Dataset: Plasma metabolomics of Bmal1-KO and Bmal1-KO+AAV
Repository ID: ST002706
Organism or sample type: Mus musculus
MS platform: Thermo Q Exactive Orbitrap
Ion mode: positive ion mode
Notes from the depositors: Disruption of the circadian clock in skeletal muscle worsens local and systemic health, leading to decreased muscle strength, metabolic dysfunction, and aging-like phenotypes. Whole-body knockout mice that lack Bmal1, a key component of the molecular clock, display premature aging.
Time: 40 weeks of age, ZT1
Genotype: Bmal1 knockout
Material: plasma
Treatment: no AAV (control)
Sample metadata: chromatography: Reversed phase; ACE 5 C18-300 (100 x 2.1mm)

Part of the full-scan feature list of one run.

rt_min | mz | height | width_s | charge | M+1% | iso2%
7.79 | 205.598 | 2.4e5 | 2 | - | - | -
7.79 | 172.072 | 2.1e5 | 2 | - | - | -
7.79 | 222.094 | 1.9e5 | 2 | - | - | -
7.79 | 133.084 | 1.9e5 | 2 | - | - | -
7.79 | 240.104 | 1.9e5 | 1 | - | - | -
7.79 | 231.112 | 1.3e5 | 1 | - | - | -
7.79 | 143.072 | 5.5e5 | 2 | - | - | -
7.79 | 170.060 | 5.3e5 | 2 | - | - | -
7.79 | 115.053 | 3.5e5 | 2 | - | - | -
7.79 | 145.083 | 3.2e5 | 2 | - | - | -
7.79 | 70.013 | 2.5e5 | 4 | - | - | -
7.79 | 142.065 | 1.9e5 | 2 | - | - | -
7.79 | 74.024 | 4.2e5 | 2 | - | - | -
7.79 | 221.092 | 2.8e5 | 3 | - | - | -
7.79 | 434.186 | 2.6e5 | 3 | - | - | -
7.79 | 245.050 | 2.0e5 | 2 | - | - | -
7.79 | 77.038 | 1.5e5 | 1 | - | - | -
7.80 | 160.075 | 5.4e5 | 3 | 1 | 9 | -
7.80 | 249.060 | 3.4e5 | 2 | - | - | -
7.80 | 349.172 | 1.6e5 | 2 | - | - | -
7.80 | 111.519 | 1.5e5 | 2 | - | - | -
7.80 | 157.076 | 1.3e5 | 2 | - | - | -
7.80 | 231.170 | 9.3e5 | 2 | 1 | 15 | -
7.80 | 160.095 | 4.4e5 | 2 | - | - | -
7.80 | 164.097 | 1.2e5 | 1 | - | - | -
7.80 | 120.074 | 1.3e5 | 3 | - | - | -
7.81 | 151.035 | 3.3e5 | 36 | - | - | -
7.81 | 224.128 | 1.7e5 | 4 | - | - | -
7.81 | 431.167 | 1.1e5 | 1 | - | - | -
7.81 | 110.009 | 1.2e5 | 4 | - | - | -
7.82 | 120.044 | 1.8e5 | 2 | - | - | -
7.82 | 197.080 | 1.1e5 | 2 | - | - | -
7.82 | 138.055 | 1.2e5 | 2 | - | - | -
7.83 | 358.205 | 1.0e5 | 2 | - | - | -
7.83 | 189.148 | 1.8e5 | 3 | 1 | 10 | -
7.83 | 88.024 | 2.8e5 | 39 | - | - | -
7.83 | 257.146 | 1.5e5 | 4 | - | - | -
7.83 | 215.125 | 1.2e5 | 7 | - | - | -
7.84 | 152.070 | 2.1e5 | 3 | 1 | 9 | -
7.84 | 112.018 | 6.4e5 | 2 | - | - | -
